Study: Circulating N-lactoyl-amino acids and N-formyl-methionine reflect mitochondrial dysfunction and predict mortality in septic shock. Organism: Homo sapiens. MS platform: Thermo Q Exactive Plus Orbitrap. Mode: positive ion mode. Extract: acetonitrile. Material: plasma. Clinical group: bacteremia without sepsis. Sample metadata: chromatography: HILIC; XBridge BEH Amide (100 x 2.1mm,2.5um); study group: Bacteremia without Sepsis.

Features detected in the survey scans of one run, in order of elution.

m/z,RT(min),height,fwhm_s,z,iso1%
177.126,8.04,8.7e4,5,-,-
114.103,8.04,7.7e4,18,-,-
129.114,8.04,6.7e4,11,-,-
148.109,8.04,6.5e4,7,-,-
437.016,8.04,6.2e4,28,-,-
179.090,8.04,6.2e4,9,-,-
415.035,8.04,5.1e4,16,-,-
146.093,8.04,5.0e4,11,-,-
542.103,8.04,4.5e4,10,-,-
491.169,8.04,4.5e4,6,-,-
127.098,8.06,1.1e6,10,1,6
197.101,8.06,1.1e6,11,1,6
88.076,8.06,4.9e5,5,-,-
219.083,8.06,3.1e5,10,-,-
295.078,8.06,1.6e5,10,-,-
175.043,8.06,1.3e5,7,-,-
119.086,8.06,6.8e4,81,-,-
253.096,8.06,5.4e4,16,-,-
371.212,8.06,5.0e4,10,-,-
131.129,8.06,5.0e4,17,-,-
158.092,8.08,6.3e5,9,1,8
213.075,8.08,1.4e5,14,-,-
177.061,8.08,1.1e5,29,-,-
235.057,8.08,6.5e4,9,-,-
520.121,8.08,5.5e4,7,-,-
87.079,8.08,5.2e4,18,-,-
114.066,8.10,2.9e5,183,-,-
155.079,8.10,2.0e5,31,-,-
349.230,8.10,1.5e5,11,1,15
218.150,8.10,9.4e4,17,-,-
98.060,8.10,7.2e4,64,-,-
131.090,8.12,3.5e5,4,-,-
252.134,8.12,1.5e5,10,-,-
157.108,8.12,1.1e5,14,-,-
85.076,8.12,9.2e4,31,-,-
123.594,8.12,9.2e4,9,-,-
73.063,8.12,6.6e4,14,-,-
70.065,8.14,5.1e5,18,-,-
175.109,8.14,2.6e5,25,-,-
175.107,8.14,1.6e5,21,-,-
147.106,8.14,1.0e5,6,-,-
117.102,8.14,7.2e4,24,-,-
175.038,8.14,6.7e4,11,-,-
159.611,8.14,5.6e4,11,-,-
175.145,8.16,1.2e5,14,-,-
74.024,8.16,1.0e5,21,-,-
175.091,8.16,8.8e4,14,-,-
113.107,8.16,6.7e4,15,-,-
161.136,8.16,6.5e4,14,-,-
191.139,8.18,4.6e5,17,-,-
207.051,8.18,1.3e5,19,-,-
183.110,8.18,1.3e5,14,-,-
116.107,8.18,1.2e5,20,-,-
191.077,8.20,1.0e6,19,1,7
175.113,8.20,7.0e5,22,-,-
129.102,8.20,5.5e5,10,1,4
117.074,8.20,3.9e5,40,-,-
148.110,8.20,2.2e5,14,-,-
98.096,8.20,1.6e5,15,-,-
175.041,8.20,1.5e5,17,-,-
293.218,8.20,1.3e5,12,-,-
359.164,8.20,1.1e5,15,-,-
190.157,8.20,8.3e4,10,-,-
98.071,8.20,7.9e4,338,-,-
275.038,8.20,7.1e4,18,-,-
279.203,8.20,6.7e4,11,-,-
485.144,8.20,6.2e4,17,-,-
162.125,8.20,5.9e4,14,-,-
638.220,8.20,5.3e4,15,-,-
439.203,8.20,5.3e4,16,-,-
337.182,8.20,4.8e4,11,-,-
477.150,8.20,4.7e4,17,-,-
289.053,8.23,3.4e5,20,1,8
311.035,8.23,2.0e5,21,-,-
185.069,8.23,1.8e5,17,-,-
157.108,8.23,8.2e4,11,-,-
112.076,8.23,6.3e4,24,-,-
536.078,8.23,5.6e4,25,-,-
345.049,8.23,5.3e4,11,-,-
267.072,8.23,5.2e4,14,-,-
492.114,8.25,1.0e5,29,1,30
130.081,8.25,8.2e4,15,-,-
409.012,8.25,8.2e4,20,-,-
327.009,8.25,7.2e4,36,-,-
479.123,8.25,6.8e4,12,-,-
260.197,8.27,6.1e5,7,1,12
179.128,8.27,3.6e5,10,2,19
357.249,8.27,2.6e5,10,1,16
72.081,8.27,1.2e5,16,-,-
101.107,8.27,7.5e4,17,-,-
163.133,8.27,5.7e4,16,-,-
446.997,8.27,5.1e4,22,-,-
102.091,8.29,1.0e6,16,1,6
75.055,8.29,5.4e5,21,-,-
127.098,8.29,4.5e5,9,-,-
128.071,8.29,4.4e5,22,1,7
99.092,8.29,4.3e5,22,-,-
100.076,8.29,2.2e5,35,-,-
147.107,8.29,1.5e5,14,-,-
85.065,8.29,1.0e5,15,-,-
273.080,8.29,6.2e4,24,-,-
367.031,8.29,5.2e4,16,-,-
590.091,8.29,4.6e4,30,-,-
144.102,8.31,5.8e5,10,1,8
144.982,8.31,1.8e5,301,-,-
514.096,8.31,1.4e5,20,1,26
387.030,8.31,1.2e5,22,-,-
97.076,8.31,1.0e5,48,-,-
430.994,8.31,6.0e4,21,-,-
114.091,8.35,5.1e5,332,-,-
146.980,8.35,8.1e4,296,-,-
231.069,8.35,6.9e4,27,-,-
134.094,8.35,6.1e4,34,-,-
116.075,8.35,5.2e4,27,-,-
126.091,8.37,9.9e4,18,-,-
143.118,8.37,6.0e4,16,-,-
133.103,8.41,5.2e4,23,-,-
185.128,8.41,5.1e4,10,-,-
163.108,8.43,8.6e4,37,-,-
309.165,8.43,5.8e4,25,-,-
128.954,8.54,5.0e5,20,-,-
110.071,8.54,2.5e5,158,-,-
130.123,8.56,5.1e4,13,-,-
175.113,8.58,1.0e5,18,-,-
176.141,8.58,5.6e4,13,-,-
175.136,8.58,5.5e4,10,-,-
175.138,8.58,4.6e4,14,-,-
88.076,8.73,5.4e5,130,-,-
128.954,8.73,4.7e5,25,-,-
124.039,8.73,4.4e4,120,-,-
298.187,8.79,3.6e5,15,1,12
325.161,8.83,7.8e4,27,-,-
130.050,8.92,5.4e5,115,1,7
177.087,8.92,4.8e5,221,1,7
148.061,8.92,9.0e4,101,-,-
509.932,8.92,8.2e4,74,-,-
104.071,8.94,3.5e5,424,-,-
315.065,8.94,1.3e5,65,-,-
120.066,8.94,9.4e4,101,-,-
189.087,8.96,1.5e5,85,-,-
89.035,8.96,1.5e5,412,-,-
236.096,8.96,8.3e4,79,-,-
331.054,8.98,4.4e5,71,1,12
347.013,8.98,3.9e5,65,-,-
159.149,8.98,3.2e5,29,1,8
465.968,8.98,3.2e5,70,-,-
315.099,8.98,1.3e5,70,-,-
365.996,8.98,6.2e4,67,-,-
788.989,8.98,4.6e4,41,-,-
302.020,9.07,1.5e5,61,-,-
348.014,9.07,7.3e4,64,-,-
712.993,9.07,7.0e4,49,-,-
585.928,9.07,4.8e4,75,-,-
235.093,9.09,9.4e5,80,-,-
367.991,9.09,8.7e5,69,1,11
389.973,9.09,3.7e5,71,1,13
443.986,9.09,2.8e5,66,1,13
344.014,9.09,2.3e5,65,-,-
383.965,9.09,1.3e5,65,-,-
405.947,9.09,1.0e5,69,-,-
363.036,9.09,9.1e4,58,-,-
734.975,9.09,5.5e4,43,1,36
565.927,9.09,5.4e4,93,-,-
487.950,9.11,1.9e5,71,1,15
75.055,9.26,5.6e5,115,-,-
128.954,9.26,4.2e5,18,-,-
708.038,9.26,4.7e4,42,-,-
503.924,9.26,4.5e4,70,-,-
214.032,9.28,2.0e5,117,-,-
160.060,9.28,9.2e4,75,-,-
99.067,9.28,7.6e4,356,-,-
324.002,9.28,7.4e4,71,-,-
295.102,9.28,5.8e4,58,-,-
471.977,9.28,5.1e4,71,-,-
445.969,9.28,4.6e4,57,-,-
315.095,9.32,8.9e4,64,-,-
128.954,9.36,4.3e5,9,-,-
128.954,9.58,4.9e5,13,-,-
128.954,9.72,5.4e5,12,-,-
142.948,9.92,9.0e5,102,-,-
128.954,9.92,5.2e5,14,-,-
128.954,10.13,5.0e5,9,-,-
128.954,10.26,5.7e5,9,-,-
339.038,10.42,7.4e4,192,-,-
240.990,10.55,5.7e4,225,-,-
142.948,10.76,9.7e5,34,-,-
220.925,10.76,3.6e5,237,-,-
144.928,10.76,1.8e5,224,-,-
340.884,10.76,8.2e4,191,-,-
236.899,10.76,7.1e4,191,-,-
128.954,10.79,6.0e5,72,-,-
242.908,10.79,7.8e4,205,-,-
147.113,10.85,6.5e5,86,-,-
257.074,10.87,5.9e4,126,-,-
142.948,11.07,9.5e5,78,-,-
114.066,11.39,2.2e5,22,-,-
300.892,11.39,1.5e5,212,-,-
114.066,11.59,1.9e5,13,-,-
124.039,11.61,4.7e4,120,-,-
114.066,11.85,1.9e5,5,1,6
298.903,11.94,6.2e4,276,-,-
128.954,11.96,4.1e5,30,-,-
114.066,11.98,2.0e5,14,-,-
156.077,12.11,3.4e5,135,-,-
114.066,12.24,1.9e5,13,-,-
142.948,12.26,6.7e5,10,-,-
188.176,12.29,9.6e4,58,-,-
118.086,12.48,1.2e6,10,-,-
142.948,12.48,6.3e5,10,-,-
114.066,12.48,2.0e5,30,-,-
346.020,12.48,6.2e4,217,-,-
199.002,12.48,5.4e4,179,-,-
118.086,12.61,1.1e6,5,-,-
203.053,13.18,6.2e4,109,-,-
168.998,13.43,9.5e4,63,-,-
186.107,13.43,4.6e4,113,-,-
198.944,13.45,3.2e5,122,-,-
214.090,13.45,2.8e5,106,1,12
126.055,13.45,1.1e5,155,-,-
276.921,13.45,9.2e4,200,-,-
106.068,13.45,6.8e4,153,-,-
230.990,13.45,4.8e4,43,-,-
132.075,13.45,4.7e4,153,-,-
118.050,13.47,9.4e4,148,-,-
215.016,13.54,3.1e5,144,1,7
135.081,13.56,2.0e5,159,-,-
114.066,13.56,1.9e5,51,-,-
74.060,13.56,1.9e5,401,-,-
119.086,13.56,1.8e5,153,-,-
176.962,13.58,3.1e5,126,-,-
103.050,13.69,4.4e4,211,-,-
88.039,13.71,5.0e4,131,-,-
90.055,13.80,1.0e5,209,-,-
254.939,13.82,6.1e4,170,-,-
108.044,13.82,5.3e4,157,-,-
137.133,13.86,5.0e4,112,-,-
208.991,13.89,1.1e6,75,-,-
274.932,13.89,1.3e5,75,-,-
88.058,13.89,1.2e5,123,-,-
180.087,13.89,1.1e5,183,-,-
290.906,13.89,8.3e4,75,-,-
168.096,13.89,8.1e4,506,-,-
144.066,13.89,7.3e4,375,-,-
124.039,13.89,7.2e4,165,-,-
210.988,13.89,6.7e4,76,-,-
286.968,13.89,4.9e4,71,-,-
190.107,13.89,4.8e4,209,-,-
122.060,13.89,4.6e4,122,-,-
224.965,13.91,1.1e5,72,-,-
316.979,13.97,5.7e4,94,-,-
209.990,14.00,1.0e5,75,-,-
161.024,14.02,4.7e5,63,1,4
288.196,14.02,4.7e4,138,-,-
96.995,14.04,6.3e4,64,-,-
254.975,14.08,3.6e5,85,-,-
240.000,14.08,1.3e5,71,-,-
240.998,14.08,1.0e5,76,-,-
165.055,14.08,4.6e4,9,-,-
313.983,14.10,1.4e5,46,1,18
317.172,14.10,7.6e4,10,-,-
501.199,14.10,5.8e4,119,-,-
295.191,14.13,1.1e5,5,-,-
191.073,14.15,3.5e5,45,1,7
199.009,14.15,1.8e5,71,-,-
318.939,14.15,1.6e5,50,-,-
174.973,14.15,1.1e5,70,-,-
167.037,14.15,1.0e5,16,-,-
250.988,14.15,9.1e4,17,-,-
247.040,14.15,7.0e4,39,-,-
136.076,14.15,5.7e4,216,-,-
229.050,14.17,5.6e5,20,1,7
231.066,14.17,4.6e5,38,1,6
194.118,14.17,4.1e5,14,1,12
189.058,14.17,3.5e5,18,1,8
165.022,14.17,1.4e5,16,-,-
259.061,14.17,1.1e5,65,-,-
245.024,14.17,7.9e4,35,-,-
382.200,14.17,7.6e4,64,-,-
409.200,14.17,6.5e4,12,-,-
100.051,14.17,4.8e4,144,-,-
101.060,14.17,4.5e4,129,-,-
338.163,14.19,7.8e4,13,-,-
299.258,14.21,6.5e4,5,-,-
172.133,14.23,1.5e5,8,-,-
217.107,14.23,1.0e5,10,-,-
185.081,14.23,9.6e4,14,-,-
223.064,14.23,8.4e4,10,-,-
109.101,14.23,6.8e4,16,-,-
186.149,14.23,6.6e4,8,-,-
192.088,14.23,5.7e4,23,-,-
202.108,14.23,5.1e4,58,-,-
241.070,14.23,4.9e4,13,-,-
122.071,14.26,2.4e5,13,-,-
316.188,14.26,2.0e5,6,1,18
339.264,14.26,1.9e5,5,-,-
200.165,14.26,1.0e5,6,-,-
126.066,14.26,1.0e5,29,-,-
137.071,14.26,7.8e4,18,-,-
220.133,14.26,7.7e4,6,-,-
108.056,14.26,7.5e4,18,-,-
173.082,14.26,7.4e4,13,-,-
197.989,14.26,6.5e4,48,-,-
332.162,14.26,6.0e4,5,-,-
95.086,14.26,4.8e4,34,-,-
161.081,14.26,4.6e4,77,-,-
120.056,14.28,2.6e5,14,1,8
327.008,14.28,1.4e5,8,-,-
214.180,14.28,1.3e5,6,-,-
329.005,14.28,1.2e5,8,-,-
149.082,14.28,6.9e4,16,-,-
294.206,14.28,6.1e4,6,-,-
143.118,14.28,5.7e4,13,-,-
199.169,14.28,5.5e4,10,-,-
163.076,14.28,5.0e4,8,-,-
98.984,14.28,4.9e4,8,-,-
228.196,14.30,3.4e5,8,1,13
174.078,14.30,1.1e5,12,-,-
399.251,14.30,7.7e4,8,-,-
158.154,14.30,6.3e4,9,-,-
135.067,14.30,5.4e4,19,-,-
136.087,14.30,5.0e4,14,-,-
227.175,14.30,4.7e4,12,-,-
149.024,14.32,4.8e5,9,1,10
279.159,14.32,2.3e5,8,1,19
134.071,14.32,1.3e5,16,-,-
415.212,14.32,1.3e5,8,1,29
432.238,14.32,1.1e5,8,1,24
473.265,14.32,5.9e4,8,-,-
179.118,14.32,4.8e4,12,-,-
148.087,14.32,4.7e4,17,-,-
290.269,14.34,8.5e5,8,1,16
313.144,14.34,5.2e5,10,1,21
91.054,14.34,2.0e5,14,-,-
205.086,14.34,1.3e5,9,-,-
262.238,14.34,1.2e5,8,-,-
288.253,14.34,1.1e5,9,-,-
258.243,14.34,7.1e4,9,-,-
358.201,14.34,4.9e4,8,-,-
110.071,14.36,2.6e5,22,-,-
256.264,14.36,1.5e5,8,-,-
282.279,14.36,1.3e5,8,-,-
223.045,14.36,9.3e4,62,-,-
318.300,14.36,7.6e4,8,-,-
353.266,14.36,6.2e4,9,-,-
263.038,14.39,1.5e5,51,-,-
128.107,14.39,9.2e4,107,-,-
381.298,14.39,6.2e4,8,-,-
288.004,14.39,5.4e4,49,-,-
217.083,14.39,5.2e4,14,-,-
125.107,14.41,1.4e5,9,-,-
142.123,14.45,1.1e5,19,-,-
188.176,14.45,8.7e4,49,-,-
172.170,14.45,8.3e4,6,-,-
242.973,14.45,4.9e4,57,-,-
122.096,14.47,6.9e5,6,1,8
258.279,14.47,9.7e4,9,-,-
156.138,14.47,5.0e4,16,-,-
274.274,14.52,1.8e5,6,-,-
281.048,14.54,4.0e5,53,-,-
246.243,14.54,3.2e5,5,1,13
263.056,14.54,2.1e5,94,-,-
430.162,14.54,1.7e5,85,-,-
261.077,14.54,1.3e5,64,-,-
339.038,14.54,1.1e5,47,-,-
315.068,14.54,8.7e4,40,-,-
297.022,14.54,8.2e4,57,-,-
457.161,14.54,6.7e4,69,-,-
278.903,14.54,5.5e4,61,-,-
302.940,14.54,4.7e4,62,-,-
337.049,14.54,4.5e4,34,-,-
218.212,14.58,5.9e4,6,-,-
139.123,14.60,1.1e5,9,-,-
346.311,14.67,8.5e4,6,-,-
216.099,14.67,4.5e4,12,-,-
304.300,14.69,1.3e5,8,1,21
348.326,14.69,1.2e5,6,-,-
396.916,14.69,1.1e5,49,1,22
219.175,14.69,5.5e4,5,-,-
230.248,14.73,4.3e5,8,1,13
270.279,14.73,5.5e4,8,-,-
291.087,14.73,4.7e4,58,-,-
118.086,14.80,8.7e5,10,-,-
224.095,14.80,1.7e5,56,-,-
202.217,14.80,1.6e5,6,-,-
174.185,14.80,5.1e4,8,-,-
359.124,14.82,3.9e5,66,1,15
289.071,14.82,1.9e5,71,1,9
391.961,14.82,8.7e4,58,-,-
303.087,14.82,5.1e4,67,-,-
277.072,14.84,5.8e4,57,-,-
287.092,14.84,4.8e4,69,-,-
191.154,14.90,1.6e5,16,1,15
118.086,14.95,6.9e5,16,-,-
165.139,14.95,7.6e4,12,-,-
375.098,14.99,7.4e4,67,-,-
137.107,15.01,3.0e5,13,1,8
177.139,15.01,2.1e5,10,1,12
400.888,15.01,7.9e4,57,1,27
120.081,15.03,2.4e5,12,1,9
136.112,15.12,5.1e4,8,-,-
122.081,15.21,8.9e5,9,-,-
122.081,15.40,7.0e5,7,-,-
